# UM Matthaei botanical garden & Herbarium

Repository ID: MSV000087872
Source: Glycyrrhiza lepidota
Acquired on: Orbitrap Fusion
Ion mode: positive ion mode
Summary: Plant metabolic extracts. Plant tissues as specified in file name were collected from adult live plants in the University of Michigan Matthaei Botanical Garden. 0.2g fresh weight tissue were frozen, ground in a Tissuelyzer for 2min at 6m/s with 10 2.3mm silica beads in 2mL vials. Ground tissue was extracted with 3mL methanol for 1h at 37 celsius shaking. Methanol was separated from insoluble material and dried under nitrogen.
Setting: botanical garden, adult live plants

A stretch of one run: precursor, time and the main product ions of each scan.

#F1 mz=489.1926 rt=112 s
mz=87.0558 | intensity=7 / mz=133.0608 | intensity=100 / mz=135.0159 | intensity=5 / mz=156.0362 | intensity=6 / mz=191.0392 | intensity=9 / mz=200.0444 | intensity=7 / mz=228.0574 | intensity=18 / mz=237.0622 | intensity=21 /
mz=242.1168 | intensity=5 / mz=261.0302 | intensity=6 / mz=272.0651 | intensity=13 / mz=281.0707 | intensity=27 / mz=318.0879 | intensity=20 / mz=362.0957 | intensity=18

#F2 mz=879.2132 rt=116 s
mz=127.0391 | intensity=22 / mz=139.0390 | intensity=100 / mz=163.0388 | intensity=15 / mz=247.0600 | intensity=26 / mz=259.0604 | intensity=16 / mz=271.0590 | intensity=15 / mz=283.0596 | intensity=32 / mz=287.0549 | intensity=43 /
mz=289.0707 | intensity=22 / mz=291.0859 | intensity=19 / mz=301.0705 | intensity=58 / mz=409.0922 | intensity=31 / mz=419.0759 | intensity=40 / mz=421.0915 | intensity=26

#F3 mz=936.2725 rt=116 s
mz=139.0386 | intensity=6 / mz=163.0387 | intensity=11 / mz=179.0699 | intensity=17 / mz=191.0707 | intensity=7 / mz=196.0974 | intensity=9 / mz=208.0965 | intensity=7 / mz=316.1181 | intensity=18 / mz=323.0908 | intensity=7 /
mz=340.1172 | intensity=10 / mz=341.1009 | intensity=18 / mz=358.1282 | intensity=100 / mz=476.1340 | intensity=10 / mz=766.2131 | intensity=8 / mz=936.2703 | intensity=10

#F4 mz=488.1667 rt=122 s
mz=120.0810 | intensity=49 / mz=146.0599 | intensity=13 / mz=149.0591 | intensity=3 / mz=166.0862 | intensity=100 / mz=305.0761 | intensity=7 / mz=336.8968 | intensity=3 / mz=336.9340 | intensity=3

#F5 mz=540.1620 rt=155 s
mz=120.0809 | intensity=100 / mz=166.0864 | intensity=25 / mz=167.0900 | intensity=2 / mz=264.0346 | intensity=10 / mz=331.0919 | intensity=6 / mz=336.8847 | intensity=5 / mz=349.1027 | intensity=6 / mz=365.0983 | intensity=3 /
mz=367.1149 | intensity=5 / mz=375.1248 | intensity=2 / mz=393.0923 | intensity=20 / mz=411.1026 | intensity=10

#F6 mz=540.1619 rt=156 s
mz=120.0809 | intensity=100 / mz=166.0862 | intensity=22 / mz=264.0343 | intensity=10 / mz=331.0911 | intensity=5 / mz=336.8930 | intensity=3 / mz=349.1030 | intensity=7 / mz=365.0985 | intensity=4 / mz=367.1121 | intensity=5 /
mz=393.0921 | intensity=19 / mz=411.1033 | intensity=9

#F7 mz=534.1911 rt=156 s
mz=120.0811 | intensity=5 / mz=166.0862 | intensity=11 / mz=222.0436 | intensity=20 / mz=240.0540 | intensity=14 / mz=351.1003 | intensity=4 / mz=369.1120 | intensity=100 / mz=387.1227 | intensity=12

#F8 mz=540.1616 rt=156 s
mz=120.0810 | intensity=100 / mz=166.0863 | intensity=22 / mz=264.0344 | intensity=9 / mz=331.0927 | intensity=5 / mz=336.8856 | intensity=3 / mz=349.1028 | intensity=9 / mz=365.0964 | intensity=3 / mz=367.1140 | intensity=4 /
mz=375.0803 | intensity=2 / mz=393.0922 | intensity=21 / mz=411.1037 | intensity=7

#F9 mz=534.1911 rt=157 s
mz=120.0811 | intensity=5 / mz=166.0860 | intensity=10 / mz=204.0347 | intensity=2 / mz=222.0438 | intensity=21 / mz=240.0540 | intensity=14 / mz=336.8767 | intensity=3 / mz=351.0998 | intensity=3 / mz=369.1119 | intensity=100 /
mz=387.1232 | intensity=13

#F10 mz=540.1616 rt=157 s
mz=120.0809 | intensity=100 / mz=166.0863 | intensity=23 / mz=264.0343 | intensity=10 / mz=331.0923 | intensity=5 / mz=336.8922 | intensity=4 / mz=349.1030 | intensity=8 / mz=365.0981 | intensity=3 / mz=367.1138 | intensity=5 /
mz=393.0916 | intensity=20 / mz=411.1026 | intensity=8

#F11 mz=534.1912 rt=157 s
mz=120.0810 | intensity=5 / mz=166.0860 | intensity=12 / mz=204.0334 | intensity=2 / mz=222.0436 | intensity=18 / mz=240.0540 | intensity=16 / mz=336.8528 | intensity=3 / mz=336.8922 | intensity=3 / mz=351.1018 | intensity=3 /
mz=369.1121 | intensity=100 / mz=387.1232 | intensity=12

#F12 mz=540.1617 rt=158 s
mz=82.9259 | intensity=2 / mz=85.0340 | intensity=2 / mz=120.0809 | intensity=100 / mz=166.0862 | intensity=34 / mz=264.0352 | intensity=8 / mz=331.0922 | intensity=5 / mz=336.8421 | intensity=3 / mz=336.8805 | intensity=8 /
mz=339.1745 | intensity=2 / mz=349.1021 | intensity=8 / mz=365.0986 | intensity=4 / mz=367.1124 | intensity=4 / mz=393.0919 | intensity=25 / mz=411.1044 | intensity=8

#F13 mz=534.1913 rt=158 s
mz=65.0362 | intensity=2 / mz=120.0806 | intensity=5 / mz=141.0461 | intensity=3 / mz=162.1869 | intensity=3 / mz=166.0863 | intensity=18 / mz=222.0431 | intensity=17 / mz=240.0544 | intensity=11 / mz=336.7982 | intensity=8 /
mz=351.1023 | intensity=3 / mz=369.1120 | intensity=100 / mz=387.1234 | intensity=11 / mz=426.4864 | intensity=4

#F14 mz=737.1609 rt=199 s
mz=143.0014 | intensity=9 / mz=161.0118 | intensity=10 / mz=201.0062 | intensity=14 / mz=219.0166 | intensity=37 / mz=237.0278 | intensity=38 / mz=281.0343 | intensity=13 / mz=363.0571 | intensity=16 / mz=365.0544 | intensity=61 /
mz=383.0642 | intensity=100 / mz=401.0756 | intensity=15 / mz=411.0588 | intensity=61 / mz=429.0716 | intensity=11 / mz=529.1017 | intensity=68 / mz=691.1464 | intensity=34

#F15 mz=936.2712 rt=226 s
mz=163.0386 | intensity=19 / mz=179.0705 | intensity=26 / mz=196.0967 | intensity=20 / mz=208.0968 | intensity=7 / mz=316.1171 | intensity=24 / mz=323.0922 | intensity=11 / mz=336.8275 | intensity=6 / mz=340.1173 | intensity=10 /
mz=341.1019 | intensity=10 / mz=358.1280 | intensity=100 / mz=409.0912 | intensity=8 / mz=476.1381 | intensity=17 / mz=766.2119 | intensity=10 / mz=936.2704 | intensity=23

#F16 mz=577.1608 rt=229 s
mz=325.0706 | intensity=28 / mz=379.0809 | intensity=66 / mz=409.0919 | intensity=61 / mz=421.0920 | intensity=34 / mz=427.1022 | intensity=60 / mz=439.1024 | intensity=37 / mz=457.1125 | intensity=100 / mz=481.1131 | intensity=64 /
mz=499.1234 | intensity=33 / mz=511.1240 | intensity=36 / mz=523.1231 | intensity=40 / mz=541.1346 | intensity=46 / mz=559.1446 | intensity=51 / mz=577.1531 | intensity=37

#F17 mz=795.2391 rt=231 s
mz=127.0391 | intensity=97 / mz=139.0390 | intensity=40 / mz=144.0807 | intensity=64 / mz=163.0390 | intensity=33 / mz=217.0971 | intensity=100 / mz=247.0602 | intensity=27 / mz=271.0600 | intensity=32 / mz=275.0547 | intensity=35 /
mz=287.0549 | intensity=29 / mz=289.0706 | intensity=51 / mz=291.0862 | intensity=68 / mz=301.0708 | intensity=30 / mz=409.0918 | intensity=58 / mz=427.1021 | intensity=36

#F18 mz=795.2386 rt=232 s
mz=127.0391 | intensity=100 / mz=139.0390 | intensity=38 / mz=144.0808 | intensity=71 / mz=163.0388 | intensity=27 / mz=217.0971 | intensity=94 / mz=247.0601 | intensity=25 / mz=271.0600 | intensity=35 / mz=275.0550 | intensity=35 /
mz=287.0549 | intensity=30 / mz=289.0706 | intensity=49 / mz=291.0860 | intensity=69 / mz=301.0707 | intensity=29 / mz=409.0916 | intensity=60 / mz=427.1021 | intensity=40

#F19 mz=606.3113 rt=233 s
mz=144.0808 | intensity=38 / mz=145.0842 | intensity=18 / mz=209.1538 | intensity=3 / mz=217.0971 | intensity=100 / mz=218.1004 | intensity=67

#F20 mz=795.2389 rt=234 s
mz=127.0391 | intensity=65 / mz=139.0390 | intensity=27 / mz=144.0808 | intensity=64 / mz=163.0388 | intensity=17 / mz=217.0971 | intensity=100 / mz=247.0600 | intensity=19 / mz=271.0602 | intensity=24 / mz=275.0548 | intensity=29 /
mz=287.0543 | intensity=21 / mz=289.0707 | intensity=46 / mz=291.0863 | intensity=58 / mz=301.0704 | intensity=24 / mz=409.0920 | intensity=43 / mz=427.1024 | intensity=30

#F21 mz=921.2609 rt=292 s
mz=123.0440 | intensity=20 / mz=127.0390 | intensity=40 / mz=135.0441 | intensity=18 / mz=139.0390 | intensity=70 / mz=163.0389 | intensity=100 / mz=181.0860 | intensity=68 / mz=247.0605 | intensity=20 / mz=271.0600 | intensity=16 /
mz=287.0537 | intensity=18 / mz=289.0710 | intensity=28 / mz=291.0869 | intensity=32 / mz=301.0706 | intensity=46 / mz=343.1160 | intensity=21 / mz=409.0905 | intensity=32

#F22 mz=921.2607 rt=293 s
mz=123.0440 | intensity=21 / mz=127.0391 | intensity=40 / mz=135.0441 | intensity=23 / mz=139.0389 | intensity=63 / mz=163.0389 | intensity=100 / mz=181.0859 | intensity=64 / mz=247.0598 | intensity=18 / mz=271.0602 | intensity=19 /
mz=289.0706 | intensity=24 / mz=291.0860 | intensity=31 / mz=301.0705 | intensity=44 / mz=343.1177 | intensity=17 / mz=409.0916 | intensity=29 / mz=427.1022 | intensity=18

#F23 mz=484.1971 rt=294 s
mz=223.0963 | intensity=11 / mz=231.0640 | intensity=3 / mz=249.0757 | intensity=19 / mz=267.0842 | intensity=2 / mz=293.0810 | intensity=5 / mz=297.0760 | intensity=20 / mz=351.1230 | intensity=7 / mz=369.1331 | intensity=100 /
mz=438.2974 | intensity=3

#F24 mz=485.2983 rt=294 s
mz=81.0705 | intensity=4 / mz=147.0441 | intensity=11 / mz=177.0546 | intensity=9 / mz=177.0982 | intensity=20 / mz=189.1126 | intensity=3 / mz=193.1223 | intensity=2 / mz=211.1329 | intensity=13 / mz=223.1326 | intensity=5 /
mz=273.1847 | intensity=8 / mz=291.1953 | intensity=29 / mz=309.2058 | intensity=13 / mz=369.1328 | intensity=5 / mz=370.1353 | intensity=16 / mz=485.2980 | intensity=100

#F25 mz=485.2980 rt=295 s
mz=81.0704 | intensity=9 / mz=123.0806 | intensity=3 / mz=147.0439 | intensity=15 / mz=160.0715 | intensity=6 / mz=177.0550 | intensity=12 / mz=177.0982 | intensity=48 / mz=193.1222 | intensity=21 / mz=211.1327 | intensity=89 /
mz=223.1333 | intensity=6 / mz=273.1844 | intensity=11 / mz=291.1953 | intensity=44 / mz=309.2060 | intensity=16 / mz=323.1482 | intensity=6 / mz=485.2982 | intensity=100

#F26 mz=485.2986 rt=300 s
mz=81.0704 | intensity=12 / mz=85.0289 | intensity=4 / mz=147.0440 | intensity=24 / mz=160.0720 | intensity=11 / mz=177.0547 | intensity=19 / mz=177.0982 | intensity=80 / mz=189.1117 | intensity=4 / mz=211.1322 | intensity=6 /
mz=223.1319 | intensity=6 / mz=273.1851 | intensity=11 / mz=291.1953 | intensity=100 / mz=309.2042 | intensity=6 / mz=370.1363 | intensity=10 / mz=485.3011 | intensity=85

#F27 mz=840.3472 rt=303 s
mz=128.0706 | intensity=6 / mz=177.1019 | intensity=6 / mz=204.0650 | intensity=17 / mz=255.1507 | intensity=5 / mz=313.1545 | intensity=19 / mz=314.1619 | intensity=9 / mz=332.1329 | intensity=9 / mz=370.1758 | intensity=6 /
mz=429.1993 | intensity=5 / mz=472.1864 | intensity=13 / mz=473.1945 | intensity=53 / mz=504.2129 | intensity=100 / mz=642.4197 | intensity=7 / mz=808.3210 | intensity=6

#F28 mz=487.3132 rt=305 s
mz=56.0502 | intensity=3 / mz=147.0436 | intensity=2 / mz=160.0717 | intensity=4 / mz=177.0982 | intensity=37 / mz=193.1220 | intensity=10 / mz=201.0543 | intensity=2 / mz=211.1328 | intensity=38 / mz=223.1331 | intensity=4 /
mz=275.2014 | intensity=7 / mz=293.2109 | intensity=50 / mz=311.2213 | intensity=20 / mz=386.2676 | intensity=3 / mz=469.3014 | intensity=3 / mz=487.3130 | intensity=100

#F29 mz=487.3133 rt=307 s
mz=139.1118 | intensity=11 / mz=155.1065 | intensity=12 / mz=165.0176 | intensity=6 / mz=173.1169 | intensity=10 / mz=177.0979 | intensity=21 / mz=183.0283 | intensity=5 / mz=195.1378 | intensity=7 / mz=237.0759 | intensity=10 /
mz=275.2006 | intensity=9 / mz=293.2108 | intensity=59 / mz=311.2215 | intensity=34 / mz=397.1274 | intensity=10 / mz=415.1390 | intensity=21 / mz=487.3108 | intensity=100

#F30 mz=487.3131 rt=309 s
mz=139.1116 | intensity=17 / mz=155.1065 | intensity=11 / mz=160.0717 | intensity=6 / mz=173.1173 | intensity=17 / mz=177.0982 | intensity=39 / mz=211.1326 | intensity=12 / mz=223.1328 | intensity=7 / mz=237.0756 | intensity=6 /
mz=275.2003 | intensity=14 / mz=293.2109 | intensity=76 / mz=311.2215 | intensity=47 / mz=325.1427 | intensity=16 / mz=415.1377 | intensity=11 / mz=487.3098 | intensity=100

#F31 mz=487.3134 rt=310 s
mz=139.1117 | intensity=19 / mz=155.1064 | intensity=15 / mz=173.1173 | intensity=20 / mz=177.0981 | intensity=38 / mz=195.1382 | intensity=5 / mz=211.1324 | intensity=8 / mz=223.1313 | intensity=4 / mz=237.0754 | intensity=5 /
mz=275.2006 | intensity=13 / mz=293.2108 | intensity=74 / mz=311.2214 | intensity=38 / mz=397.1262 | intensity=5 / mz=415.1396 | intensity=10 / mz=487.3079 | intensity=100

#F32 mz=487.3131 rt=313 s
mz=177.0981 | intensity=27 / mz=181.1221 | intensity=5 / mz=191.1063 | intensity=5 / mz=193.1227 | intensity=6 / mz=201.0540 | intensity=4 / mz=211.1327 | intensity=17 / mz=223.1331 | intensity=9 / mz=227.1269 | intensity=8 /
mz=269.0803 | intensity=3 / mz=275.2004 | intensity=14 / mz=293.2108 | intensity=78 / mz=311.2215 | intensity=35 / mz=325.1422 | intensity=8 / mz=487.3121 | intensity=100

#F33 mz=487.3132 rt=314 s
mz=139.1116 | intensity=9 / mz=155.1063 | intensity=7 / mz=173.1175 | intensity=7 / mz=177.0982 | intensity=23 / mz=181.1217 | intensity=3 / mz=191.1063 | intensity=4 / mz=193.1220 | intensity=4 / mz=211.1326 | intensity=13 /
mz=223.1326 | intensity=6 / mz=227.1275 | intensity=5 / mz=275.2003 | intensity=11 / mz=293.2108 | intensity=65 / mz=311.2213 | intensity=35 / mz=487.3118 | intensity=100

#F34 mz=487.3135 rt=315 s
mz=109.1011 | intensity=4 / mz=139.1119 | intensity=7 / mz=155.1063 | intensity=6 / mz=173.1173 | intensity=7 / mz=177.0982 | intensity=28 / mz=181.1210 | intensity=3 / mz=193.1214 | intensity=5 / mz=211.1330 | intensity=12 /
mz=223.1318 | intensity=5 / mz=227.1269 | intensity=4 / mz=275.2005 | intensity=12 / mz=293.2108 | intensity=68 / mz=311.2213 | intensity=36 / mz=487.3099 | intensity=100

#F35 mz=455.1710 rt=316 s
mz=70.0292 | intensity=3 / mz=109.1015 | intensity=3 / mz=147.0442 | intensity=5 / mz=191.1778 | intensity=2 / mz=275.1995 | intensity=3 / mz=293.0416 | intensity=2 / mz=336.9350 | intensity=2 / mz=365.1017 | intensity=2 /
mz=383.1119 | intensity=76 / mz=437.1574 | intensity=18 / mz=437.2640 | intensity=3 / mz=455.1696 | intensity=100

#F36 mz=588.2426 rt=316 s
mz=93.9128 | intensity=7 / mz=109.0558 | intensity=6 / mz=131.9802 | intensity=6 / mz=147.0452 | intensity=8 / mz=159.8955 | intensity=7 / mz=161.0630 | intensity=7 / mz=177.0982 | intensity=23 / mz=287.1255 | intensity=9 /
mz=324.1052 | intensity=100

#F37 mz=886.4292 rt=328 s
mz=82.9159 | intensity=4 / mz=94.9104 | intensity=5 / mz=181.1224 | intensity=5 / mz=191.1067 | intensity=10 / mz=227.1279 | intensity=26 / mz=266.7227 | intensity=5 / mz=283.1539 | intensity=100 / mz=283.1804 | intensity=4 /
mz=301.1647 | intensity=18 / mz=509.2752 | intensity=86 / mz=527.2853 | intensity=47

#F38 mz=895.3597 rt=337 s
mz=138.0911 | intensity=12 / mz=166.0863 | intensity=23 / mz=341.1494 | intensity=11 / mz=401.1703 | intensity=71 / mz=433.1958 | intensity=21 / mz=443.1815 | intensity=19 / mz=445.1941 | intensity=15 / mz=522.2224 | intensity=53 /
mz=534.2238 | intensity=45 / mz=554.2498 | intensity=100 / mz=566.2486 | intensity=76 / mz=619.2130 | intensity=9 / mz=621.2287 | intensity=11 / mz=719.3318 | intensity=11

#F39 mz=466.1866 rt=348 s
mz=205.0854 | intensity=11 / mz=231.0649 | intensity=19 / mz=249.0758 | intensity=5 / mz=303.0496 | intensity=5 / mz=304.0528 | intensity=14 / mz=351.1224 | intensity=100

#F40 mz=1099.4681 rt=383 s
mz=126.0547 | intensity=10 / mz=138.0547 | intensity=9 / mz=168.0657 | intensity=11 / mz=186.0759 | intensity=19 / mz=204.0866 | intensity=67 / mz=261.0368 | intensity=14 / mz=280.2627 | intensity=11 / mz=298.2738 | intensity=100 /
mz=316.2855 | intensity=5 / mz=558.3093 | intensity=18 / mz=640.1487 | intensity=6 / mz=734.3361 | intensity=46 / mz=937.4160 | intensity=34 / mz=1099.4669 | intensity=7

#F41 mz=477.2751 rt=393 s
mz=60.0451 | intensity=7 / mz=146.0603 | intensity=5 / mz=188.0706 | intensity=33 / mz=224.1133 | intensity=5 / mz=272.2010 | intensity=10 / mz=290.2113 | intensity=100 / mz=297.2614 | intensity=5 / mz=309.0394 | intensity=8 /
mz=314.2679 | intensity=11 / mz=315.2723 | intensity=35 / mz=339.0514 | intensity=5 / mz=363.0509 | intensity=7 / mz=459.0957 | intensity=4 / mz=477.2724 | intensity=64

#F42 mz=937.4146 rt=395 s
mz=74.0606 | intensity=3 / mz=126.0552 | intensity=12 / mz=138.0551 | intensity=13 / mz=144.0656 | intensity=3 / mz=168.0652 | intensity=13 / mz=186.0761 | intensity=15 / mz=204.0865 | intensity=62 / mz=261.0370 | intensity=14 /
mz=280.2639 | intensity=11 / mz=298.2740 | intensity=100 / mz=316.2856 | intensity=4 / mz=558.3063 | intensity=13 / mz=734.3392 | intensity=20 / mz=937.4271 | intensity=6

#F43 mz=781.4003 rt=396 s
mz=141.0182 | intensity=27 / mz=159.0287 | intensity=15 / mz=177.0395 | intensity=4 / mz=184.0732 | intensity=100 / mz=185.0769 | intensity=13 / mz=205.1586 | intensity=3 / mz=217.1585 | intensity=8 / mz=317.0497 | intensity=5 /
mz=353.2836 | intensity=7 / mz=375.3043 | intensity=5 / mz=381.3150 | intensity=12 / mz=393.3148 | intensity=37 / mz=411.3255 | intensity=43 / mz=569.3474 | intensity=5

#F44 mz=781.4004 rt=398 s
mz=124.9999 | intensity=2 / mz=141.0182 | intensity=5 / mz=159.0287 | intensity=3 / mz=184.0732 | intensity=100 / mz=185.0769 | intensity=14 / mz=381.3162 | intensity=2 / mz=393.3152 | intensity=7 / mz=411.3253 | intensity=8

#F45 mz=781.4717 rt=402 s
mz=129.0547 | intensity=4 / mz=141.0182 | intensity=9 / mz=159.0288 | intensity=4 / mz=184.0732 | intensity=100 / mz=185.0768 | intensity=13 / mz=203.1794 | intensity=8 / mz=217.1949 | intensity=5 / mz=221.1900 | intensity=4 /
mz=247.2053 | intensity=5 / mz=305.0865 | intensity=8 / mz=405.3511 | intensity=5 / mz=423.3619 | intensity=39 / mz=441.3725 | intensity=38 / mz=599.3946 | intensity=7

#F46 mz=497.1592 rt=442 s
mz=104.1073 | intensity=20 / mz=131.0491 | intensity=6 / mz=137.0234 | intensity=100 / mz=147.0442 | intensity=6 / mz=163.0390 | intensity=11 / mz=184.0729 | intensity=28 / mz=185.0754 | intensity=5 / mz=191.0339 | intensity=87 /
mz=199.0757 | intensity=7 / mz=209.0957 | intensity=6 / mz=235.0760 | intensity=13 / mz=241.0860 | intensity=59 / mz=257.0806 | intensity=48 / mz=345.1143 | intensity=5

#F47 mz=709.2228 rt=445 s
mz=59.0499 | intensity=3 / mz=151.0390 | intensity=3 / mz=153.0179 | intensity=3 / mz=177.0182 | intensity=29 / mz=251.0703 | intensity=32 / mz=279.0651 | intensity=14 / mz=283.0600 | intensity=37 / mz=297.0757 | intensity=100 /
mz=337.1064 | intensity=5 / mz=355.1171 | intensity=8 / mz=619.1590 | intensity=5 / mz=637.1707 | intensity=9 / mz=691.2194 | intensity=3 / mz=709.2271 | intensity=13

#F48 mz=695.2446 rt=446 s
mz=131.0496 | intensity=18 / mz=153.0182 | intensity=22 / mz=219.0655 | intensity=18 / mz=235.0607 | intensity=21 / mz=281.0807 | intensity=27 / mz=285.0752 | intensity=47 / mz=297.0761 | intensity=33 / mz=339.1226 | intensity=38 /
mz=355.1184 | intensity=24 / mz=501.1155 | intensity=24 / mz=539.1708 | intensity=21 / mz=587.1646 | intensity=18 / mz=605.1807 | intensity=100 / mz=623.1904 | intensity=31

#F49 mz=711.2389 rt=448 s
mz=131.0491 | intensity=9 / mz=153.0182 | intensity=39 / mz=177.0182 | intensity=62 / mz=251.0704 | intensity=51 / mz=279.0651 | intensity=20 / mz=281.0810 | intensity=22 / mz=285.0761 | intensity=13 / mz=297.0757 | intensity=100 /
mz=337.1064 | intensity=9 / mz=339.1225 | intensity=9 / mz=355.1169 | intensity=16 / mz=369.0599 | intensity=9 / mz=433.0929 | intensity=14 / mz=489.1172 | intensity=13

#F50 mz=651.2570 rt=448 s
mz=137.0234 | intensity=30 / mz=153.0182 | intensity=28 / mz=177.0183 | intensity=41 / mz=251.0704 | intensity=45 / mz=285.0758 | intensity=34 / mz=297.0763 | intensity=100 / mz=307.1314 | intensity=27 / mz=309.1118 | intensity=38 /
mz=313.1069 | intensity=35 / mz=337.1063 | intensity=34 / mz=355.1173 | intensity=95 / mz=561.1171 | intensity=41 / mz=579.2020 | intensity=37 / mz=633.2527 | intensity=66

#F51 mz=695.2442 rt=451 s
mz=131.0493 | intensity=15 / mz=153.0182 | intensity=16 / mz=177.0183 | intensity=28 / mz=251.0702 | intensity=21 / mz=267.1016 | intensity=13 / mz=281.0808 | intensity=23 / mz=283.0602 | intensity=19 / mz=285.0759 | intensity=45 /
mz=297.0759 | intensity=100 / mz=337.1069 | intensity=16 / mz=339.1225 | intensity=15 / mz=355.1169 | intensity=22 / mz=605.1777 | intensity=18 / mz=621.1750 | intensity=13

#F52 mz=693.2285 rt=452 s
mz=153.0186 | intensity=9 / mz=177.0182 | intensity=15 / mz=281.0808 | intensity=100 / mz=283.0605 | intensity=22 / mz=297.0758 | intensity=19 / mz=321.1120 | intensity=19 / mz=323.0912 | intensity=10 / mz=355.1168 | intensity=12 /
mz=499.1002 | intensity=11 / mz=553.1497 | intensity=17 / mz=603.1638 | intensity=50 / mz=621.1747 | intensity=48 / mz=675.2230 | intensity=13 / mz=693.2318 | intensity=29

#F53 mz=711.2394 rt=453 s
mz=153.0183 | intensity=19 / mz=177.0183 | intensity=53 / mz=219.0651 | intensity=12 / mz=235.0596 | intensity=12 / mz=237.0759 | intensity=11 / mz=251.0703 | intensity=50 / mz=279.0649 | intensity=21 / mz=281.0805 | intensity=24 /
mz=285.0758 | intensity=37 / mz=297.0759 | intensity=100 / mz=313.1066 | intensity=16 / mz=337.1062 | intensity=13 / mz=355.1167 | intensity=21 / mz=357.1338 | intensity=13

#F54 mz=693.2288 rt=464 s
mz=177.0183 | intensity=26 / mz=251.0708 | intensity=26 / mz=279.0656 | intensity=25 / mz=281.0809 | intensity=35 / mz=283.0601 | intensity=48 / mz=295.0607 | intensity=30 / mz=297.0760 | intensity=100 / mz=311.0911 | intensity=23 /
mz=325.1068 | intensity=26 / mz=339.1230 | intensity=24 / mz=353.1018 | intensity=45 / mz=565.1136 | intensity=22 / mz=603.1636 | intensity=35 / mz=693.2315 | intensity=62

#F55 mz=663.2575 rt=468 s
mz=131.0492 | intensity=31 / mz=137.0232 | intensity=17 / mz=219.0651 | intensity=24 / mz=237.0756 | intensity=50 / mz=241.0858 | intensity=42 / mz=265.0857 | intensity=39 / mz=423.1794 | intensity=20 / mz=439.2027 | intensity=24 /
mz=469.1267 | intensity=23 / mz=495.2658 | intensity=100 / mz=549.1541 | intensity=34 / mz=551.3283 | intensity=65 / mz=589.1849 | intensity=24 / mz=607.3901 | intensity=35

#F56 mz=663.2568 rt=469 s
mz=131.0492 | intensity=27 / mz=219.0652 | intensity=19 / mz=237.0756 | intensity=33 / mz=241.0858 | intensity=24 / mz=281.0809 | intensity=33 / mz=323.1280 | intensity=18 / mz=339.1228 | intensity=16 / mz=439.2031 | intensity=22 /
mz=495.2657 | intensity=100 / mz=549.1536 | intensity=16 / mz=551.3284 | intensity=63 / mz=573.1907 | intensity=36 / mz=589.1851 | intensity=15 / mz=607.3912 | intensity=35

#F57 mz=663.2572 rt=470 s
mz=131.0492 | intensity=21 / mz=237.0756 | intensity=44 / mz=241.0856 | intensity=26 / mz=281.0810 | intensity=18 / mz=339.1227 | intensity=22 / mz=413.0652 | intensity=20 / mz=439.2036 | intensity=21 / mz=469.1274 | intensity=20 /
mz=495.2655 | intensity=100 / mz=549.1536 | intensity=23 / mz=551.3286 | intensity=68 / mz=573.1905 | intensity=59 / mz=589.1852 | intensity=21 / mz=607.3906 | intensity=34

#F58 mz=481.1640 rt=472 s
mz=137.0233 | intensity=95 / mz=163.0389 | intensity=66 / mz=191.0338 | intensity=100 / mz=191.0842 | intensity=4 / mz=233.0955 | intensity=4 / mz=261.0907 | intensity=5 / mz=301.0707 | intensity=12 / mz=371.1271 | intensity=3 /
mz=395.1849 | intensity=6

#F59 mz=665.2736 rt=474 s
mz=115.0847 | intensity=12 / mz=255.1012 | intensity=6 / mz=285.0754 | intensity=11 / mz=295.0571 | intensity=5 / mz=351.3003 | intensity=10 / mz=369.3108 | intensity=7 / mz=429.1331 | intensity=7 / mz=447.1446 | intensity=7 /
mz=575.2061 | intensity=5 / mz=579.2010 | intensity=19 / mz=591.2015 | intensity=5 / mz=597.2117 | intensity=100 / mz=647.2616 | intensity=6 / mz=665.2743 | intensity=40

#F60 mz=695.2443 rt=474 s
mz=151.0390 | intensity=7 / mz=173.0233 | intensity=4 / mz=177.0182 | intensity=49 / mz=195.0289 | intensity=4 / mz=223.0754 | intensity=7 / mz=251.0701 | intensity=56 / mz=279.0651 | intensity=21 / mz=281.0809 | intensity=8 /
mz=285.0756 | intensity=8 / mz=297.0757 | intensity=100 / mz=323.1280 | intensity=4 / mz=337.1065 | intensity=5 / mz=355.1174 | intensity=3 / mz=549.1556 | intensity=3
